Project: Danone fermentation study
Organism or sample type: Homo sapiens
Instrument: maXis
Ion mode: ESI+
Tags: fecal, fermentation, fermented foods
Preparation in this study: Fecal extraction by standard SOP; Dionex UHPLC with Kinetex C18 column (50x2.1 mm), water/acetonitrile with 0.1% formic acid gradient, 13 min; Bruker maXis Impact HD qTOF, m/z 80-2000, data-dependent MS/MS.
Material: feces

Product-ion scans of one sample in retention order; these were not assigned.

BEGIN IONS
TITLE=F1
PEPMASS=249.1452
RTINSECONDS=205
95.0843 3
135.8800 4
142.0757 2
147.1185 2
149.0086 3
173.0862 3
179.1572 2
185.0863 2
203.1410 3
207.1256 4
210.0934 4
229.0866 2
231.1373 2
232.1008 2
234.1788 2
247.0866 2
249.1450 100
END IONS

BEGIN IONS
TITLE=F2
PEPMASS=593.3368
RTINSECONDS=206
89.0601 11
115.0394 4
133.0850 14
166.0858 9
177.1106 12
212.1307 4
213.1391 5
283.1674 4
285.1605 13
307.1742 6
343.1645 16
344.1698 27
345.1764 37
346.1805 10
365.1347 4
468.2483 30
469.2562 12
470.2623 24
471.2744 7
591.2406 5
591.3211 22
593.3332 100
END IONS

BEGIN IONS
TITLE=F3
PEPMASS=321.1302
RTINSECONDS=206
86.0957 4
105.0356 4
126.0886 4
137.1015 4
146.0864 4
149.0627 7
152.0593 6
168.0985 8
181.0955 4
181.1089 3
193.1268 4
199.1136 3
201.1031 4
211.1329 4
233.1637 4
234.0981 3
286.1787 5
292.0991 6
302.1397 4
313.1534 4
319.1537 6
321.1319 100
END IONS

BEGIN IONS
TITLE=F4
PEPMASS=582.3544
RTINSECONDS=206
80.0545 42
87.0447 21
89.0609 42
102.0680 24
111.0727 14
124.0787 17
133.0854 96
155.0992 22
177.1112 100
199.1037 15
199.1261 37
221.1388 42
243.1538 23
265.1476 14
267.1609 35
327.2033 16
337.0981 16
338.1047 20
367.0265 14
579.3415 28
580.3050 15
580.3573 29
END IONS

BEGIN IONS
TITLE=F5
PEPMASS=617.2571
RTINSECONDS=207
86.0969 2
89.0614 3
133.0554 4
133.0864 6
144.0784 3
155.1095 2
210.1170 4
232.1282 3
254.1516 4
284.1731 3
305.1430 3
307.1686 2
335.0937 2
337.0991 3
338.1170 2
367.1379 2
614.2432 7
614.7532 3
614.8425 2
615.2638 4
615.3610 4
617.2578 100
END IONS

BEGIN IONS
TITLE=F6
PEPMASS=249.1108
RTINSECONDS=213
81.0723 13
97.9881 9
98.9755 8
105.0314 12
137.0992 8
141.0886 9
151.0392 11
163.1087 7
171.1148 16
173.0968 8
175.0749 9
177.1239 10
178.9911 7
183.0997 9
189.0513 11
205.0006 7
205.0476 7
205.1032 12
218.0994 11
233.1442 9
245.1262 7
249.1099 100
END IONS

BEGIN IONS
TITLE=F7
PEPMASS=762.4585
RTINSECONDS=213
430.3330 100
431.3348 29
432.3405 5
448.3396 20
449.3466 11
END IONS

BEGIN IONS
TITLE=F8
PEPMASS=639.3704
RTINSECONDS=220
211.1235 17
285.1586 22
299.1447 6
301.1543 15
323.1814 12
329.1492 14
333.1907 8
334.1941 6
343.1632 25
344.1690 36
345.1703 12
359.1609 7
467.2460 7
468.2474 98
469.2548 31
513.2835 7
591.3137 7
593.3309 100
594.2954 6
594.3394 46
595.3428 19
639.3771 86
END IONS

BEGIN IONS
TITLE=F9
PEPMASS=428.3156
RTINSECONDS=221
81.0647 5
124.8449 5
128.0674 6
140.1060 7
148.1115 5
155.0833 5
168.0965 6
177.0529 5
181.1177 8
190.0303 5
221.1555 6
231.1278 5
253.1018 7
301.1831 5
321.0975 6
345.1064 5
360.1964 5
393.2245 5
411.1974 6
426.2104 7
426.3059 16
428.3181 100
END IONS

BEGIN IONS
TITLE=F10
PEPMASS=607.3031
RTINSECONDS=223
103.0404 9
107.0483 8
127.0368 12
145.0510 21
163.0580 11
180.1012 100
181.1017 17
247.0737 9
265.0912 11
287.1382 8
291.1468 10
301.1569 13
303.1727 74
304.1732 22
307.1042 10
317.1539 17
330.0975 11
337.1057 10
361.1779 9
365.1442 18
482.2277 11
607.3116 31
END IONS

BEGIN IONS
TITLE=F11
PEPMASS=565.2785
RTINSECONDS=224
89.0574 6
221.1473 4
251.1239 4
251.1591 7
335.1771 11
337.1049 100
338.1068 13
END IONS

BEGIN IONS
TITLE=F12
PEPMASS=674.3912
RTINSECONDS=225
149.0603 3
163.0758 4
181.0470 2
211.1242 3
257.1286 9
277.0873 2
290.1620 2
325.1482 3
335.1948 4
337.1087 6
343.1596 9
364.2036 3
365.1352 9
365.2016 3
423.2174 6
424.2214 17
425.2340 5
549.3061 26
550.2640 2
550.3110 6
672.3646 4
674.3923 100
END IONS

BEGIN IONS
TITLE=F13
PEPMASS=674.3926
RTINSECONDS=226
157.1017 3
211.1226 2
257.1266 17
258.1350 3
264.1664 2
291.1707 4
303.1766 4
304.1830 5
335.1794 4
337.1003 9
343.1663 7
363.1900 5
365.1368 19
423.2149 9
424.1822 3
424.2247 20
425.2304 5
549.3067 26
550.3060 12
551.3114 3
672.3784 3
674.3906 100
END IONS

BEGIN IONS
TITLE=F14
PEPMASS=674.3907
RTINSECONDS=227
98.9968 5
114.0741 5
257.1310 18
258.1311 8
337.1055 21
343.1655 11
363.1716 5
364.1954 6
365.1411 31
365.2084 6
409.2150 5
422.2028 6
423.2217 9
424.2209 20
425.2215 14
468.2473 6
472.0821 6
489.2936 8
549.3082 48
550.3077 9
672.3755 7
674.3956 100
END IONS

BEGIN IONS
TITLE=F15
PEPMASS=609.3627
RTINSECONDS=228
124.0794 5
133.0866 4
136.0762 4
166.0850 5
180.1019 51
181.1055 9
243.1562 4
286.1689 6
287.1402 4
301.1562 4
303.1689 20
304.1725 5
319.1674 4
359.1946 56
360.1981 15
393.0631 4
484.2132 4
484.2813 55
485.2830 20
486.2707 5
607.3052 12
609.3636 100
END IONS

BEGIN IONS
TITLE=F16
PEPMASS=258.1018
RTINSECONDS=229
77.0374 10
105.0354 49
106.0314 9
125.0908 10
141.1246 10
151.0765 13
163.0752 83
164.0783 26
165.1277 10
178.9997 23
188.9742 9
191.0595 15
197.0132 9
204.0624 15
209.2133 15
213.0957 11
215.0261 31
229.0774 10
237.0597 12
247.1537 12
256.1035 13
258.1046 100
END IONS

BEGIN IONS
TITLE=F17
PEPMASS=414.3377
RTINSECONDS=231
81.0697 13
110.8757 11
149.0580 42
161.1378 13
168.1042 12
177.0891 15
207.1901 11
231.0509 10
244.8851 10
245.1278 12
263.1273 10
267.1613 10
290.1267 10
295.2335 11
302.1194 10
308.1023 10
327.1177 12
363.2476 17
371.2269 10
412.1139 10
412.1664 24
414.3399 100
END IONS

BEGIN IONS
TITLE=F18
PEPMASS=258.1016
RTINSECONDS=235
91.0602 2
105.0326 29
106.0402 2
151.0275 2
160.9896 4
163.0737 24
164.0780 24
165.0812 1
166.0162 2
177.0671 2
179.0044 6
191.0588 5
197.0115 11
203.2381 1
209.0679 5
215.0230 19
216.0272 2
237.0494 2
238.0644 1
240.1323 5
249.0937 2
258.1017 100
END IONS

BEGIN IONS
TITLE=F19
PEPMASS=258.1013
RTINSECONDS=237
105.0322 18
106.0362 5
117.0891 8
118.0956 3
145.0689 4
160.9909 8
163.0746 26
164.0787 25
177.0637 3
179.0014 23
191.0592 4
197.0123 30
197.0833 24
198.0155 3
206.0881 10
209.0643 9
215.0223 50
216.0262 6
233.0344 5
237.0424 4
240.1328 6
258.1017 100
END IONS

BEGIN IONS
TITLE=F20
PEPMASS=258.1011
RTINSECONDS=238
105.0333 18
117.0907 4
118.0943 3
145.0709 3
157.0537 2
160.9906 10
163.0755 25
164.0778 18
179.0013 20
180.0046 2
191.0642 3
197.0123 33
197.0831 20
206.0885 17
207.0512 3
209.0689 7
215.0226 39
216.0282 3
233.0344 3
240.1283 7
255.0511 3
258.1016 100
END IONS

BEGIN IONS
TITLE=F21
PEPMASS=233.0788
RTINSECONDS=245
105.0294 2
105.0464 2
160.9946 3
163.0308 4
168.0648 2
173.1024 3
178.9978 2
181.0886 3
185.0650 4
186.0976 2
188.1340 2
197.0123 3
205.1639 3
205.9273 2
209.0683 4
214.9313 3
215.0243 16
219.0152 3
233.0795 100
END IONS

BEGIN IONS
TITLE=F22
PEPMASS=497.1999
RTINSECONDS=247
259.0954 100
260.1006 11
261.1099 58
262.1127 9
377.1546 5
437.1786 5
497.2015 32
END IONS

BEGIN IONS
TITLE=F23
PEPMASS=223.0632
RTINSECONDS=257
109.0633 22
120.0898 26
125.0970 26
137.0612 19
139.1127 36
152.0136 29
152.9991 25
159.1164 19
193.0405 24
194.9967 39
195.0717 24
202.0836 19
203.8260 24
205.1247 20
205.1610 20
207.0327 58
208.0340 45
208.1053 34
209.0143 58
211.9963 19
215.0205 21
223.0668 100
END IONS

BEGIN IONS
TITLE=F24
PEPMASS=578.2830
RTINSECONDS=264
143.0870 9
159.1190 5
181.0862 5
201.1302 7
219.1324 4
261.1090 44
262.1135 14
263.1158 10
267.1585 4
337.1056 100
338.1087 30
365.1341 17
366.1383 7
377.2015 4
385.1867 5
441.2147 10
463.1499 4
575.3380 5
576.3361 6
END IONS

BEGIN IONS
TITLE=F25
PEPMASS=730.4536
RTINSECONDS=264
142.0838 2
149.0625 3
235.1696 2
261.1557 3
313.1889 8
337.1090 2
362.2682 2
365.1404 3
415.2148 2
478.2701 2
479.2795 5
480.2840 17
481.2920 4
482.2859 2
595.0067 3
605.3696 14
606.3719 8
625.2173 2
669.2695 2
671.3862 2
728.4467 3
730.4547 100
END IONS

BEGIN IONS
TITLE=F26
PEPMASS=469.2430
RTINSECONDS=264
110.1021 16
133.0997 18
139.0815 16
149.0604 17
165.0907 18
166.0998 20
183.0894 15
225.1172 23
233.0751 46
243.1242 27
261.1084 100
279.0875 16
336.1832 16
341.8748 15
348.1386 18
381.1838 21
436.3270 15
467.1335 15
467.2156 20
467.2598 35
467.3520 21
469.2443 71
END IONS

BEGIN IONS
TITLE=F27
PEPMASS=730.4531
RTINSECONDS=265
145.1013 2
149.0599 2
184.0774 3
313.1934 10
314.1969 3
343.1713 2
362.2628 3
438.2758 4
478.2752 3
479.2780 5
480.2881 17
481.2875 4
545.3438 2
563.7034 2
564.1140 3
603.3639 2
604.3680 3
605.3706 21
606.3665 6
728.3334 3
728.4308 5
730.4546 100
END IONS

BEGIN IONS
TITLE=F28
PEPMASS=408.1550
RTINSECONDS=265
149.0435 9
149.0592 8
179.0626 7
190.0993 6
205.0739 18
206.0819 28
207.0949 7
217.0999 7
234.0739 10
243.0577 12
254.1089 8
263.0815 100
263.1834 7
264.0862 16
281.0960 35
291.0720 7
309.0865 42
310.0857 8
340.1920 7
362.1532 7
390.1448 7
408.1573 83
END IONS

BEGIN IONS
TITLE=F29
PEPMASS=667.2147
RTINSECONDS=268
335.1834 7
337.1033 47
338.1110 10
353.0992 100
354.1040 24
END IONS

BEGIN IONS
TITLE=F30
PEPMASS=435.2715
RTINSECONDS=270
163.0761 8
166.0966 7
171.1051 6
216.1835 6
219.0644 5
225.0874 5
238.1260 6
249.1496 8
251.2762 6
301.1240 5
320.0679 6
321.1762 7
355.2321 7
377.2291 7
395.7180 5
399.2413 12
413.1754 8
415.2600 6
420.2809 6
433.1695 7
433.2569 36
435.2682 100
END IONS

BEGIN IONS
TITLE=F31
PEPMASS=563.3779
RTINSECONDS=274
86.0972 1
178.8635 1
189.1094 2
197.0089 1
201.1250 2
203.0790 1
219.1039 2
233.0849 1
251.1274 2
261.1452 2
263.0786 2
333.1766 2
337.1083 3
353.1034 4
354.1128 1
447.2829 1
543.2725 1
545.3537 1
546.2941 2
561.2852 3
561.3342 5
563.3774 100
END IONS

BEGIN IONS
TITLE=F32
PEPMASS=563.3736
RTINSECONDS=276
125.0961 3
135.0755 2
155.0691 1
189.1085 2
211.1315 2
227.1292 4
279.1588 2
299.1489 2
323.1791 2
337.1097 4
357.1358 1
363.2170 2
373.1920 1
379.1908 2
397.2228 2
423.0516 2
433.2201 2
500.4882 2
507.2788 2
561.2676 3
561.3478 4
563.3773 100
END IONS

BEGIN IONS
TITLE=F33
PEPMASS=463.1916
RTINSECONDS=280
81.0712 2
95.0858 2
125.0719 2
141.0881 2
142.0365 2
167.1407 2
183.1087 3
208.1113 2
218.1449 2
233.0061 3
233.0791 5
247.1220 2
268.1425 2
273.1667 2
276.0673 2
347.1075 6
377.1861 2
389.2126 2
427.2678 2
443.2702 2
461.2499 9
463.1936 100
END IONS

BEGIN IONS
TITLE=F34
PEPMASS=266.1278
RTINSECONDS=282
89.0240 19
126.9691 20
131.0375 14
140.0058 69
149.0086 31
154.0012 38
163.0081 87
182.0332 81
183.0344 22
190.9849 21
191.0421 42
201.0391 23
209.0004 17
210.0414 16
210.0654 100
219.0571 57
225.0648 16
237.0630 85
238.0987 52
241.0578 13
247.0458 15
266.1285 21
END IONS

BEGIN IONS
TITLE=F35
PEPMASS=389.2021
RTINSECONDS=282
140.0044 5
154.0014 6
163.0073 11
172.9774 5
182.0333 9
183.0390 4
210.0649 21
219.0692 10
237.0615 9
238.0962 45
239.0989 4
266.1289 100
268.1295 4
303.1145 5
306.9992 9
321.1191 8
347.0820 5
349.1219 4
389.1986 5
END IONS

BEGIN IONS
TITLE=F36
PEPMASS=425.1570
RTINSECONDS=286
121.0592 8
147.0468 8
153.0883 8
169.1081 10
177.0194 9
199.0002 8
217.1131 10
237.1086 8
238.0710 8
277.2078 9
282.0969 9
290.1475 9
306.1388 8
327.2504 8
343.0541 8
365.1004 8
404.3221 8
404.7190 10
423.1098 8
423.2358 19
423.2847 21
425.1591 100
END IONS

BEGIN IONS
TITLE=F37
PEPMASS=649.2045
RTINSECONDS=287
335.0894 13
337.1044 100
338.1096 16
END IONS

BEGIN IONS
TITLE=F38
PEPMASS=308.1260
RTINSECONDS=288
81.0697 7
99.0805 6
109.0307 6
126.0940 6
134.0976 6
147.0551 7
151.1114 9
155.1083 6
172.1176 7
175.0921 6
175.1115 8
184.0764 6
197.0055 7
199.0648 8
228.1650 9
273.1859 7
275.2065 10
293.2153 7
300.1151 6
301.1588 6
306.2006 7
308.1225 100
END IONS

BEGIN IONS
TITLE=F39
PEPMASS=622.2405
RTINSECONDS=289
125.0943 5
336.2264 5
337.1045 100
337.1652 5
338.1096 17
365.1343 5
369.2296 4
583.3525 6
END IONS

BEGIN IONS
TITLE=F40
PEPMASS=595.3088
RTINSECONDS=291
175.1303 7
211.1005 6
215.0213 6
251.1760 9
263.0886 6
270.9038 7
279.1594 11
298.1292 6
307.0963 38
308.1001 16
337.1962 7
360.1521 6
377.1997 6
379.1970 7
407.2000 6
410.2257 11
447.7201 6
575.3462 6
592.3531 9
592.4083 9
593.3361 46
595.3086 100
END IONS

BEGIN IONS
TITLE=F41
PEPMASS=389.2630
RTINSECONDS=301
119.0844 6
133.1014 4
143.0813 4
145.1018 12
147.1164 28
185.1324 7
187.1499 5
199.1531 5
213.1660 6
307.2432 9
309.2514 7
325.2538 50
326.2533 9
335.2361 7
353.2460 14
355.2645 4
371.1822 6
371.2569 100
372.2608 21
373.2701 12
END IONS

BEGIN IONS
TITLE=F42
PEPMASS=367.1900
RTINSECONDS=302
152.9961 9
162.9769 7
180.9310 4
180.9913 23
237.0507 6
255.0587 7
311.1233 5
319.1608 5
365.1369 100
365.2362 6
END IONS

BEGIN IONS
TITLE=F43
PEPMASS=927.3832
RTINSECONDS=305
128.0632 3
143.0835 4
167.0852 4
247.1531 4
247.9345 4
305.1957 4
365.2174 5
425.2231 4
507.2367 5
567.2480 3
627.2833 5
628.2850 3
641.2844 7
747.3281 3
807.3384 9
808.3425 5
867.3670 28
868.3625 7
869.3585 3
923.0105 18
924.0179 4
927.3848 100
END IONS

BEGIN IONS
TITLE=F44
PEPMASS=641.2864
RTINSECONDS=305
179.0478 8
227.0587 20
227.1299 17
228.1332 9
245.0703 14
263.0821 24
264.0851 8
279.0203 9
301.0919 15
302.0927 8
324.1456 13
337.1045 14
338.0823 9
361.1992 8
415.1640 10
453.1721 28
471.1882 16
472.1933 10
584.7584 9
639.3394 13
639.3785 11
641.2867 100
END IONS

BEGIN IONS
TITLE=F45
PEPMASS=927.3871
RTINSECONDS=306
117.0690 3
129.0707 5
168.0900 3
247.1449 3
305.1881 6
365.2130 3
425.2155 2
507.2353 3
508.2377 3
567.2599 3
568.2537 3
627.2753 5
687.3026 4
747.3281 5
807.3375 12
808.3383 3
867.3594 24
868.3699 9
869.3698 3
923.0195 10
924.0096 5
927.3840 100
END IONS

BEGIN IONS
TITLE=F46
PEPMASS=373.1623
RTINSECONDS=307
77.0055 5
93.0662 5
99.0818 5
105.0323 6
111.0800 11
112.0784 5
120.8614 8
121.1068 6
133.1039 7
135.1196 5
163.0730 13
172.1175 5
179.0740 14
211.1962 6
251.1832 5
268.0002 6
268.2614 17
269.2691 12
352.9913 7
355.2675 6
371.2769 6
373.1641 100
END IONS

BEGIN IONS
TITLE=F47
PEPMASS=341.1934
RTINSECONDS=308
105.0322 12
106.0406 3
124.0840 4
125.0773 4
137.1234 4
151.0884 5
152.0594 3
163.0754 66
231.0501 3
240.0295 3
250.1093 4
258.9363 3
269.1494 4
275.1933 3
279.1541 3
289.1776 3
308.8490 3
311.0666 4
330.1912 3
339.1124 17
339.1870 4
341.1954 100
END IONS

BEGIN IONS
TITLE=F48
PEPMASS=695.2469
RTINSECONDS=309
337.1030 28
337.2346 5
341.1972 5
381.1302 100
382.1317 23
END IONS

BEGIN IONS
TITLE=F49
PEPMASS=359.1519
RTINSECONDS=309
105.0343 18
121.0289 35
122.0320 10
163.0747 100
164.0819 5
179.0696 49
180.0708 8
297.1293 4
357.2801 6
END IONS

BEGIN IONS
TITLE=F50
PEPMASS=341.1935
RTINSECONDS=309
103.8877 1
105.0328 5
115.0517 2
127.1125 2
141.9780 2
163.0499 2
163.0750 36
171.8191 2
173.1412 2
202.1519 2
213.9890 2
262.0670 2
264.9966 2
265.1005 2
269.1346 4
284.1438 2
285.1362 2
305.2491 2
339.1103 10
339.1784 3
339.2447 4
341.1936 100
END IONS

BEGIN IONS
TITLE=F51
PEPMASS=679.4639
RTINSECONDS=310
337.1041 52
338.1049 8
341.1871 7
363.1212 14
365.1360 100
366.1387 37
679.4617 89
END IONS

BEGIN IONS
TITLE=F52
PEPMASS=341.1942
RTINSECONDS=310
104.0293 4
105.0331 23
121.1008 5
137.1305 7
141.0916 4
159.1007 6
163.0764 51
164.0804 4
197.1895 5
221.1198 4
249.2313 4
259.1696 4
269.1353 5
276.0690 5
294.1300 4
311.0605 6
312.0847 5
322.6572 4
328.1015 4
339.1123 12
339.1762 7
341.1939 100
END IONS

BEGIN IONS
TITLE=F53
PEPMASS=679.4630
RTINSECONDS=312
337.1042 39
338.1127 7
363.1175 10
365.1367 100
366.1375 21
367.1364 5
677.4508 4
679.4599 85
END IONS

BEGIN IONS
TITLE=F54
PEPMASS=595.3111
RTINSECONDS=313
125.0971 17
189.1140 8
207.1064 6
245.1382 6
267.1645 6
311.1206 18
312.1432 8
323.1265 6
337.1056 7
355.1808 8
382.1452 6
393.1254 7
399.2279 6
407.1934 11
415.2508 8
437.2125 13
451.2882 6
592.3198 13
592.3699 12
592.4217 6
593.3255 30
595.3053 100
END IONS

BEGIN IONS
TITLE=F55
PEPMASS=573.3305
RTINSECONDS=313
143.1064 12
145.1263 8
227.1288 26
233.0798 22
261.1104 91
262.1029 9
311.1251 12
329.1358 10
337.1062 100
337.2340 9
338.1048 11
365.1383 14
369.2397 9
385.2206 21
386.2298 9
415.2360 19
538.3126 10
554.3310 8
555.3155 18
556.3353 8
557.3206 15
571.2487 8
END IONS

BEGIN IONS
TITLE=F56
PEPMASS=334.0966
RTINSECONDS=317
105.0334 12
149.0595 100
150.0628 14
334.0970 22
END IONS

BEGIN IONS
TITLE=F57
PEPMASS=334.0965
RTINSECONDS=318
105.0337 12
149.0594 100
150.0629 15
215.0222 5
334.0973 29
END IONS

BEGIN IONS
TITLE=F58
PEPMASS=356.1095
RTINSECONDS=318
105.0328 15
149.0593 100
197.0117 7
215.0223 6
311.0740 6
356.1082 35
END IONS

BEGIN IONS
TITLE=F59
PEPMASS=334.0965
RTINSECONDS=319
105.0336 14
149.0595 100
150.0630 16
334.0966 27
END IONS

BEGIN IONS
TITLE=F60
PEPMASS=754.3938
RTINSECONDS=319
149.0582 6
268.2633 5
299.2581 57
300.2609 10
337.1041 11
379.2261 4
422.2670 12
440.2784 100
441.2105 29
441.2803 25
442.2126 8
END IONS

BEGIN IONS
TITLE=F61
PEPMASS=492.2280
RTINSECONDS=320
105.0328 8
149.0592 19
179.0009 4
197.0110 5
215.0227 6
334.0965 100
335.0980 9
475.1064 10
END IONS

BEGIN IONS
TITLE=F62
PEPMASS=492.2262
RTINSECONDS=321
105.0334 8
149.0595 20
179.0008 5
197.0119 6
215.0216 6
334.0972 100
335.1000 11
336.0954 4
371.0809 4
475.1056 9
END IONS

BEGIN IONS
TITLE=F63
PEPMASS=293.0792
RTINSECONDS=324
93.0720 9
95.0891 9
105.0329 8
109.1037 10
131.0820 16
147.1176 8
149.0601 53
149.0852 8
194.1902 9
207.0567 8
215.0245 11
217.1635 9
218.1044 8
249.0747 8
264.1368 9
264.2030 11
274.1953 10
276.2016 14
277.1738 8
277.2172 10
291.1931 22
293.0800 100
END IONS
